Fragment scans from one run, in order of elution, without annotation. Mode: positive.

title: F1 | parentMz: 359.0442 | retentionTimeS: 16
mass/charge;Relative
359.0435;100
269.0476;27
199.9925;9
301.0395;8
315.0511;5
146.0172;5
204.0244;5
138.0522;4
255.0358;4
287.0574;3
325.0103;3
253.0675;2
241.0219;2
177.0241;2
263.7235;2
243.9426;2
112.9041;2
165.9926;2
288.0699;2
160.0324;2
227.0393;2
269.3208;2
135.0034;2
80.9473;2
187.0428;2
120.0026;1
178.0095;1
298.9462;1
//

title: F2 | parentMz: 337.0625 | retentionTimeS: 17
mass/charge;Relative
337.0628;100
279.0576;11
204.0239;10
146.0176;4
221.0863;4
132.0029;4
203.0782;3
233.0518;3
293.0727;3
175.0479;2
247.0705;2
178.0076;1
138.0498;1
205.0260;1
235.0725;1
222.0350;1
157.0064;1
191.0489;1
261.0480;1
248.0827;1
132.0757;1
221.8427;1
262.0391;1
319.0605;1
182.0404;1
259.3166;1
255.0090;1
149.9925;1
//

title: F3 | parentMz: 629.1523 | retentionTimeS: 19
mass/charge;Relative
337.0619;100
338.0654;14
315.0817;11
629.1505;8
//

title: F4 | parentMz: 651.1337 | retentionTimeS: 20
mass/charge;Relative
315.0816;100
359.0427;95
651.1326;42
316.0809;18
355.0391;9
360.0473;8
201.0855;5
160.0583;5
293.1020;4
361.0300;4
517.7185;4
296.9894;3
315.0203;3
269.0632;3
264.1157;3
622.0481;3
320.8662;3
226.2776;2
283.0259;2
316.1173;2
331.0546;2
356.0370;2
371.0211;2
317.0840;2
//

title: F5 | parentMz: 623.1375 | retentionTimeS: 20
mass/charge;Relative
331.0498;100
623.1340;36
540.0038;22
332.0535;14
287.0556;14
475.9940;10
349.0533;9
477.9869;9
558.0123;8
393.9697;8
333.0491;7
337.0631;7
455.9878;6
305.0695;6
227.9232;5
269.0436;5
274.9307;5
243.0664;4
541.0107;4
287.9462;4
353.9597;4
195.0476;4
354.9344;3
290.9256;3
//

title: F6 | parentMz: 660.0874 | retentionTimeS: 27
mass/charge;Relative
315.0801;100
369.0048;13
354.1270;10
527.0433;8
317.0821;8
533.0779;8
539.0018;8
581.5350;8
355.0424;8
298.1366;7
315.0295;7
317.1048;7
528.0320;7
195.9875;6
601.9488;6
360.0446;6
393.9630;5
316.0804;5
546.0273;5
353.0130;4
//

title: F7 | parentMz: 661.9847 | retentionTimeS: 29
mass/charge;Relative
315.0785;100
659.9868;28
622.0399;27
557.0338;17
375.0031;16
331.9483;9
353.0244;9
374.1757;9
529.0428;9
475.0464;9
380.9836;8
388.1168;8
293.1025;8
470.9088;8
316.0994;7
412.9788;7
442.0231;7
524.7109;7
528.8875;7
470.0404;7
369.9954;6
149.0148;6
369.0059;6
316.0536;6
315.9049;6
296.3175;5
345.9832;5
639.9934;5
//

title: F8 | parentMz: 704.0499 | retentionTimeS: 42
mass/charge;Relative
644.0067;100
645.0187;19
167.0890;8
686.9786;8
408.7582;7
350.1418;7
88.0742;6
612.7151;6
632.7682;6
646.0134;6
416.7870;5
470.7450;5
644.6233;5
684.0090;4
537.8985;4
500.8538;4
//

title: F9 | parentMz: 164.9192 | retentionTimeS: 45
mass/charge;Relative
120.0812;100
120.0511;10
146.0233;10
149.0567;10
84.9591;5
//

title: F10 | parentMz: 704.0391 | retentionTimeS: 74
mass/charge;Relative
644.0101;100
645.0042;16
545.8489;6
570.8488;6
649.8026;6
581.9892;5
646.0273;4
578.7231;4
644.6586;3
543.7177;3
440.8082;3
548.8630;3
643.9393;3
//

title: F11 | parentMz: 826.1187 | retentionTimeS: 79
mass/charge;Relative
622.0340;100
205.0945;58
644.0161;25
188.0672;17
175.0445;16
623.0439;15
688.9007;13
189.0743;13
206.0733;13
716.9129;12
571.0668;11
376.2262;10
761.8655;10
630.1917;9
372.9109;9
540.9968;8
724.8392;8
162.9633;7
482.9683;7
790.8025;7
820.9515;7
762.8889;6
415.9694;6
430.8447;6
628.8824;6
624.9710;6
//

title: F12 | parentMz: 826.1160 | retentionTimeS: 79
mass/charge;Relative
622.0267;100
205.0975;71
188.0733;28
682.9547;16
402.9926;11
531.0129;11
358.9716;10
598.8010;10
689.2705;9
496.0027;9
399.8640;9
623.0342;9
643.9879;8
472.1477;8
705.7826;8
540.7726;7
658.8721;7
540.8282;6
620.3002;6
666.9123;6
724.9364;6
744.9280;6
628.0335;5
//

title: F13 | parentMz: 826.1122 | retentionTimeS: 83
mass/charge;Relative
622.0257;100
205.0969;37
623.0399;35
644.0142;25
712.7748;24
188.0665;16
464.7473;15
206.0997;13
371.9570;11
734.8904;11
443.0232;11
479.4518;11
559.0275;11
726.7412;11
604.3101;10
782.7891;10
190.0738;10
352.9417;9
331.9643;8
375.9651;8
790.8526;8
642.7723;7
753.9828;7
416.9785;6
415.9716;6
614.9507;6
667.9232;6
470.8322;5
//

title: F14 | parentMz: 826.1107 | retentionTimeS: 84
mass/charge;Relative
622.0308;100
205.0985;36
188.0682;16
623.0318;12
644.0142;10
551.7664;9
780.9634;7
712.9490;7
624.0366;6
615.8042;6
146.0617;6
674.8575;6
457.9825;5
249.0573;5
519.9753;5
341.9672;4
433.9831;4
475.2629;4
656.9953;4
691.6840;4
626.5540;4
739.0228;4
783.7770;4
550.8845;4
738.8197;4
778.8319;4
442.9590;3
456.9511;3
//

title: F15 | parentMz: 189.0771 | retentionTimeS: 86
mass/charge;Relative
146.0602;100
144.0840;45
189.0731;19
170.0616;17
143.0673;14
118.0661;10
163.9414;8
144.0621;7
147.0656;6
102.0533;6
171.0661;6
141.0623;5
//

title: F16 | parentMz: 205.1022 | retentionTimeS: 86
mass/charge;Relative
188.0709;100
146.0613;25
189.0763;13
144.0799;13
143.0740;8
190.0750;5
159.0927;4
136.1731;2
169.0880;2
163.9373;2
//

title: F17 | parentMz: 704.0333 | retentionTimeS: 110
mass/charge;Relative
644.0103;100
645.0197;14
677.9910;5
502.8493;4
580.7957;4
320.8152;4
685.0241;3
385.9760;3
599.9066;3
309.9156;3
584.3916;3
84.0789;3
607.7852;3
622.0522;3
641.1089;3
375.0101;3
487.9392;2
532.1792;2
646.0264;2
//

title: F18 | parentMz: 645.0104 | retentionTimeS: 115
mass/charge;Relative
645.0184;100
475.8511;50
561.8467;48
242.9755;36
253.8407;35
394.8459;30
518.9124;30
372.9784;28
420.8808;26
304.8478;23
556.9965;23
628.7004;21
642.9596;21
334.8786;17
//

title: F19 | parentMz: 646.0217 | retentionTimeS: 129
mass/charge;Relative
644.0063;100
646.0142;12
288.1839;6
571.0837;6
426.9251;5
135.0034;5
576.7000;5
227.9909;5
450.8145;4
541.5146;4
547.9910;4
540.3971;4
494.9036;4
526.8935;4
642.9442;4
450.8558;3
622.0264;3
360.8190;3
468.9274;3
561.2225;3
426.0037;2
//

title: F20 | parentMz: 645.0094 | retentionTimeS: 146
mass/charge;Relative
645.0121;100
431.0143;39
643.3329;38
482.7973;36
274.0702;35
602.0273;29
503.0338;27
502.8995;27
596.9130;27
574.7964;25
533.6043;24
446.8267;23
290.7867;21
464.8921;20
//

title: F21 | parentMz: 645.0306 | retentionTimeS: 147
mass/charge;Relative
496.9097;100
553.9405;78
471.8668;69
516.8848;67
418.9852;65
315.0089;58
474.8373;58
578.9177;58
613.0450;58
232.9848;53
294.9599;53
396.9278;51
604.8693;51
293.1676;49
509.7065;47
437.0749;40
262.9237;38
355.0245;38
476.8045;38
489.9846;38
465.1976;36
442.9148;31
460.9318;31
483.2003;29
//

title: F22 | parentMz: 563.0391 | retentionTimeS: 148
mass/charge;Relative
293.0159;100
294.0138;19
311.0197;16
314.9982;11
271.0199;8
524.9863;7
519.8721;7
372.9446;7
418.4858;7
532.4767;7
229.0792;6
460.9860;6
527.9904;6
334.0180;5
217.1110;5
543.1631;5
292.9757;4
296.0111;4
476.9848;4
215.0569;4
292.8694;4
//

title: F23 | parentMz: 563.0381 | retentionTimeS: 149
mass/charge;Relative
293.0174;100
294.0183;21
304.1454;12
437.8633;12
125.0341;10
415.1566;10
469.2319;9
560.3221;9
290.8830;9
410.4586;9
378.9851;8
359.9264;8
455.9565;8
314.9905;7
560.9100;6
189.1177;6
531.0629;6
273.1086;6
317.9946;6
490.0647;6
292.3143;5
//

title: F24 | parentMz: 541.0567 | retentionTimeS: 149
mass/charge;Relative
271.0334;100
156.0089;50
344.9996;18
498.8759;13
164.9247;12
419.1549;11
262.9202;11
308.9826;10
460.9602;10
491.9656;9
516.0149;8
526.8985;8
312.9601;7
454.0506;5
353.0287;5
//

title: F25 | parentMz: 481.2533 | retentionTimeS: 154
mass/charge;Relative
251.0019;100
215.0880;94
255.1544;92
252.8620;87
434.9549;81
128.1042;62
300.8523;62
318.9330;59
282.0260;53
335.1058;51
429.1581;51
398.8759;49
217.0813;47
214.8708;43
86.0947;42
431.9069;42
377.1631;38
388.3064;38
365.4168;34
133.0861;30
//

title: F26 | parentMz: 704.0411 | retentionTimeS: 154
mass/charge;Relative
644.0142;100
645.0182;16
135.0060;11
275.0982;10
186.0796;9
366.1381;9
226.9574;8
136.0083;8
454.1401;7
600.9722;7
632.8044;7
83.0208;7
558.9179;6
694.3652;6
473.5767;6
232.9848;5
701.3302;5
502.2048;5
536.8400;5
658.8696;5
274.0914;5
245.0038;4
506.0999;4
644.1997;3
646.0056;3
//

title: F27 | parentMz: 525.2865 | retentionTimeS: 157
mass/charge;Relative
525.2879;100
460.8372;12
464.8588;10
504.9126;10
334.7300;9
523.7482;9
359.9940;8
350.1879;8
435.9866;7
374.9174;7
409.0812;7
272.8387;7
75.9000;6
314.9845;6
319.1879;5
338.9436;5
418.8734;5
//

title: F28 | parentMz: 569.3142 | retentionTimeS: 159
mass/charge;Relative
569.3111;100
298.1355;13
558.4903;12
87.0419;11
199.0675;10
409.0059;10
493.0036;10
212.1018;9
451.1979;9
470.7286;9
272.9140;9
527.8681;9
324.9594;9
376.8429;8
182.8797;8
509.0837;7
390.1295;6
480.3684;6
537.2495;6
505.9712;5
506.8924;5
404.8294;4
//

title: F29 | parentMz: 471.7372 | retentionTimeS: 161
mass/charge;Relative
268.1136;100
372.9106;78
463.1452;73
86.0831;68
391.0748;61
132.1041;56
159.0945;56
220.8828;56
323.0209;54
446.0018;47
306.1187;42
454.1122;39
141.8418;37
288.1313;37
342.1811;34
350.8627;31
//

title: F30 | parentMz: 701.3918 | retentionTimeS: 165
mass/charge;Relative
644.0151;100
701.3975;50
645.0239;11
132.9927;8
553.2491;8
391.0132;6
401.2550;5
295.0274;5
342.9993;5
354.9577;5
495.9944;4
658.3086;4
428.2398;4
635.8475;4
259.0858;4
381.1472;4
678.3238;4
698.2994;4
541.0529;4
597.8927;4
601.0357;4
499.0072;4
637.1770;4
361.1530;3
390.2119;3
530.9135;3
601.8154;3
560.8665;3
//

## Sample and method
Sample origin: Homo sapiens
Instrument: maXis
Preparation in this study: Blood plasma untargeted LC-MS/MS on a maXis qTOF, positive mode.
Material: blood plasma
Treatment: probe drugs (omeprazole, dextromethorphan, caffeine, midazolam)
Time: 300 min after dosing
Clinical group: before antibiotics
Method: LC-MS/MS positive mode maXis
Data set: INN - Drug Metabolism Blood
